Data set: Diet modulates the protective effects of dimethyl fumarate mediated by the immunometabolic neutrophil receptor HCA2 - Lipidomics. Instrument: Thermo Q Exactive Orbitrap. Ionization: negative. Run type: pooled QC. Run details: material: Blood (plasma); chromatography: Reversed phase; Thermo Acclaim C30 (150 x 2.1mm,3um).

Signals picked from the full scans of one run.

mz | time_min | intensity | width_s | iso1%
992.714 | 15.03 | 8.0e4 | 10 | -
774.547 | 15.03 | 6.2e4 | 9 | -
1418.564 | 15.03 | 6.0e4 | 33 | -
624.595 | 15.03 | 4.9e4 | 14 | -
1351.583 | 15.03 | 4.6e4 | 12 | -
1673.525 | 15.03 | 4.2e4 | 10 | -
638.574 | 15.06 | 2.0e5 | 12 | 38
996.616 | 15.06 | 1.3e5 | 24 | -
592.569 | 15.06 | 1.2e5 | 12 | 44
1279.827 | 15.06 | 1.2e5 | 12 | 98
1780.308 | 15.06 | 7.4e4 | 12 | 103
1106.573 | 15.06 | 6.4e4 | 15 | -
628.545 | 15.06 | 6.2e4 | 9 | -
655.565 | 15.06 | 5.0e4 | 10 | -
1412.539 | 15.06 | 4.4e4 | 10 | -
1347.814 | 15.06 | 3.5e4 | 7 | -
1268.562 | 15.06 | 3.2e4 | 23 | -
970.600 | 15.08 | 1.3e5 | 12 | 45
774.603 | 15.08 | 1.1e5 | 14 | 49
822.566 | 15.08 | 9.8e4 | 12 | 58
1712.324 | 15.08 | 8.8e4 | 10 | 85
1064.604 | 15.08 | 8.3e4 | 25 | 57
769.625 | 15.08 | 7.9e4 | 12 | -
1038.587 | 15.08 | 7.5e4 | 17 | 68
890.554 | 15.08 | 7.0e4 | 10 | -
1916.285 | 15.08 | 5.8e4 | 10 | 139
2120.240 | 15.08 | 5.3e4 | 13 | 83
1200.576 | 15.08 | 5.1e4 | 23 | 66
681.619 | 15.08 | 5.1e4 | 11 | -
2052.252 | 15.08 | 4.0e4 | 12 | 123
846.682 | 15.08 | 3.6e4 | 10 | -
1239.586 | 15.12 | 3.5e5 | 17 | 67
1375.561 | 15.12 | 2.3e5 | 17 | 58
1256.575 | 15.12 | 1.1e5 | 33 | 74
1117.630 | 15.12 | 9.8e4 | 15 | 58
913.668 | 15.12 | 9.8e4 | 13 | 50
1049.642 | 15.12 | 9.3e4 | 15 | 57
1324.563 | 15.12 | 9.0e4 | 34 | 82
1392.549 | 15.12 | 8.3e4 | 29 | -
981.655 | 15.12 | 7.8e4 | 13 | 47
863.688 | 15.12 | 7.6e4 | 15 | 66
1644.337 | 15.12 | 7.1e4 | 12 | 94
1848.297 | 15.12 | 7.1e4 | 15 | 116
680.621 | 15.12 | 6.5e4 | 11 | -
1754.297 | 15.12 | 6.5e4 | 8 | 117
1460.539 | 15.12 | 6.3e4 | 34 | 83
1822.282 | 15.12 | 6.0e4 | 8 | -
2027.247 | 15.12 | 5.9e4 | 10 | -
831.745 | 15.12 | 5.8e4 | 13 | -
1174.558 | 15.12 | 5.6e4 | 12 | 67
864.614 | 15.12 | 5.2e4 | 17 | -
1958.262 | 15.12 | 4.8e4 | 12 | -
1984.272 | 15.12 | 4.4e4 | 10 | 140
2164.223 | 15.12 | 3.9e4 | 12 | -
958.540 | 15.12 | 3.9e4 | 10 | -
1242.546 | 15.12 | 3.0e4 | 19 | -
1311.550 | 15.12 | 3.0e4 | 15 | -
830.675 | 15.15 | 3.3e5 | 11 | -
916.569 | 15.15 | 3.2e5 | 11 | 48
1307.574 | 15.15 | 2.6e5 | 17 | 70
984.556 | 15.15 | 2.3e5 | 11 | 65
1052.544 | 15.15 | 1.9e5 | 11 | 47
876.682 | 15.15 | 1.8e5 | 10 | 59
666.513 | 15.15 | 1.7e5 | 131 | -
889.622 | 15.15 | 1.7e5 | 15 | 41
821.633 | 15.15 | 1.7e5 | 15 | 61
1025.593 | 15.15 | 1.7e5 | 28 | 51
957.608 | 15.15 | 1.6e5 | 15 | -
1443.550 | 15.15 | 1.6e5 | 17 | 66
1093.582 | 15.15 | 1.5e5 | 19 | 41
1229.556 | 15.15 | 1.2e5 | 13 | 57
1161.570 | 15.15 | 1.2e5 | 15 | 62
1511.538 | 15.15 | 1.1e5 | 16 | 73
1120.531 | 15.15 | 9.9e4 | 13 | 66
1185.616 | 15.15 | 9.4e4 | 15 | 63
1297.544 | 15.15 | 9.3e4 | 13 | 52
1389.576 | 15.15 | 8.7e4 | 17 | 57
1253.603 | 15.15 | 8.5e4 | 16 | 69
1188.518 | 15.15 | 8.4e4 | 12 | 54
802.564 | 15.15 | 8.3e4 | 108 | 51
1321.590 | 15.15 | 8.0e4 | 15 | 65
1457.568 | 15.15 | 7.4e4 | 13 | 55
1433.518 | 15.15 | 7.4e4 | 12 | 52
1365.530 | 15.15 | 6.9e4 | 19 | 76
1132.590 | 15.15 | 6.6e4 | 23 | 63
1579.526 | 15.15 | 6.6e4 | 16 | 80
959.609 | 15.15 | 6.4e4 | 11 | -
944.669 | 15.15 | 6.2e4 | 8 | -
1686.310 | 15.15 | 6.1e4 | 11 | 76
1256.503 | 15.15 | 5.9e4 | 15 | -
1501.505 | 15.15 | 5.9e4 | 13 | 70
1890.265 | 15.15 | 5.3e4 | 8 | -
743.399 | 15.15 | 5.0e4 | 7 | -
1619.328 | 15.15 | 5.0e4 | 10 | -
1165.581 | 15.15 | 4.4e4 | 13 | -
1097.594 | 15.15 | 4.1e4 | 15 | -
1593.537 | 15.15 | 3.8e4 | 16 | -
1029.607 | 15.15 | 3.7e4 | 16 | -
1647.513 | 15.15 | 3.6e4 | 19 | 115
2094.238 | 15.15 | 3.5e4 | 7 | -
1107.582 | 15.15 | 3.2e4 | 18 | -
1246.547 | 15.15 | 3.1e4 | 13 | -
1569.492 | 15.19 | 5.8e4 | 15 | -
1525.552 | 15.19 | 4.8e4 | 15 | -
838.552 | 15.19 | 4.1e4 | 10 | -
481.464 | 15.19 | 3.1e4 | 81 | -
644.600 | 15.22 | 3.7e5 | 11 | 46
680.577 | 15.22 | 1.7e5 | 11 | 64
1102.853 | 15.22 | 1.5e5 | 9 | 74
977.591 | 15.22 | 6.1e4 | 18 | 78
976.585 | 15.22 | 5.6e4 | 7 | -
1045.580 | 15.22 | 5.4e4 | 13 | -
908.597 | 15.22 | 5.3e4 | 7 | -
953.593 | 15.22 | 5.3e4 | 10 | 52
1112.561 | 15.22 | 5.1e4 | 11 | 100
1181.555 | 15.22 | 5.0e4 | 19 | -
1778.318 | 15.22 | 4.8e4 | 7 | -
1249.542 | 15.22 | 4.7e4 | 16 | -
1004.664 | 15.22 | 4.7e4 | 8 | -
855.597 | 15.22 | 3.8e4 | 32 | -
1317.530 | 15.22 | 3.1e4 | 19 | -
990.651 | 15.24 | 3.5e5 | 11 | 65
707.596 | 15.24 | 1.7e5 | 9 | 40
898.702 | 15.24 | 1.6e5 | 9 | 48
936.676 | 15.24 | 1.4e5 | 14 | 59
868.691 | 15.24 | 1.3e5 | 8 | 61
1058.638 | 15.24 | 1.2e5 | 11 | 46
972.571 | 15.24 | 1.1e5 | 8 | 49
832.611 | 15.24 | 1.0e5 | 65 | -
938.610 | 15.24 | 9.7e4 | 7 | 52
912.634 | 15.24 | 9.7e4 | 16 | 54
883.694 | 15.24 | 8.4e4 | 18 | 73
936.619 | 15.24 | 8.4e4 | 8 | 72
1126.626 | 15.24 | 8.0e4 | 8 | 49
804.577 | 15.24 | 7.2e4 | 23 | -
997.620 | 15.24 | 7.0e4 | 25 | -
970.572 | 15.24 | 6.3e4 | 10 | 53
931.704 | 15.24 | 5.0e4 | 8 | 58
1048.611 | 15.24 | 4.4e4 | 12 | -
784.622 | 15.24 | 3.9e4 | 10 | -
1194.613 | 15.24 | 3.9e4 | 8 | -
1239.834 | 15.28 | 8.7e4 | 9 | 72
772.590 | 15.28 | 7.8e4 | 14 | 44
980.622 | 15.28 | 6.0e4 | 16 | -
734.500 | 15.28 | 4.3e4 | 75 | -
1194.833 | 15.31 | 3.5e4 | 6 | -
691.570 | 15.31 | 3.2e4 | 10 | -
776.564 | 15.36 | 5.2e4 | 9 | 43
833.616 | 15.36 | 4.6e4 | 57 | -
994.731 | 15.36 | 4.4e4 | 9 | -
526.817 | 15.36 | 3.0e4 | 23 | -
1496.924 | 15.40 | 8.4e4 | 13 | 88
794.610 | 15.40 | 3.9e4 | 8 | -
940.570 | 15.40 | 3.9e4 | 6 | -
1164.520 | 15.40 | 3.8e4 | 12 | -
1232.507 | 15.40 | 3.1e4 | 12 | -
824.583 | 15.43 | 2.0e5 | 12 | 47
804.597 | 15.43 | 1.9e5 | 12 | 56
892.570 | 15.43 | 1.1e5 | 12 | 64
960.558 | 15.43 | 9.2e4 | 12 | 59
664.592 | 15.43 | 8.6e4 | 10 | 50
498.786 | 15.43 | 7.7e4 | 16 | -
1484.923 | 15.43 | 7.1e4 | 10 | 68
618.585 | 15.43 | 7.0e4 | 10 | 43
1028.547 | 15.43 | 6.9e4 | 12 | 53
512.801 | 15.43 | 6.6e4 | 16 | -
1096.534 | 15.43 | 6.1e4 | 12 | 48
944.561 | 15.43 | 5.3e4 | 10 | 63
872.585 | 15.43 | 5.1e4 | 12 | 54
500.786 | 15.43 | 4.5e4 | 8 | -
352.854 | 15.43 | 4.3e4 | 14 | -
514.802 | 15.43 | 4.0e4 | 20 | -
873.693 | 15.43 | 3.5e4 | 9 | -
620.601 | 15.43 | 3.4e4 | 15 | -
886.619 | 15.43 | 3.4e4 | 10 | -
654.562 | 15.43 | 3.1e4 | 10 | -
882.582 | 15.43 | 3.1e4 | 12 | -
964.636 | 15.46 | 1.9e5 | 10 | 52
750.548 | 15.46 | 1.1e5 | 11 | 43
968.716 | 15.46 | 8.9e4 | 11 | 51
842.676 | 15.46 | 7.7e4 | 10 | 49
1032.623 | 15.46 | 6.4e4 | 10 | 61
912.596 | 15.46 | 5.7e4 | 7 | 32
1076.839 | 15.46 | 5.5e4 | 10 | 72
681.582 | 15.46 | 4.7e4 | 8 | -
910.601 | 15.46 | 4.4e4 | 10 | 79
1100.611 | 15.46 | 3.7e4 | 10 | -
905.687 | 15.46 | 3.0e4 | 7 | -
814.681 | 15.49 | 2.0e5 | 9 | 43
910.660 | 15.49 | 1.5e5 | 15 | 63
866.631 | 15.49 | 7.5e4 | 13 | 57
850.659 | 15.49 | 6.7e4 | 10 | 47
877.678 | 15.49 | 3.1e4 | 8 | -
1334.595 | 15.52 | 7.4e4 | 18 | -
983.625 | 15.52 | 4.8e4 | 15 | -
978.649 | 15.52 | 3.7e4 | 15 | 71
1483.586 | 15.52 | 3.1e4 | 22 | 83
798.660 | 15.55 | 1.9e5 | 16 | 49
1130.633 | 15.55 | 1.4e5 | 15 | 63
1266.607 | 15.55 | 9.3e4 | 16 | 73
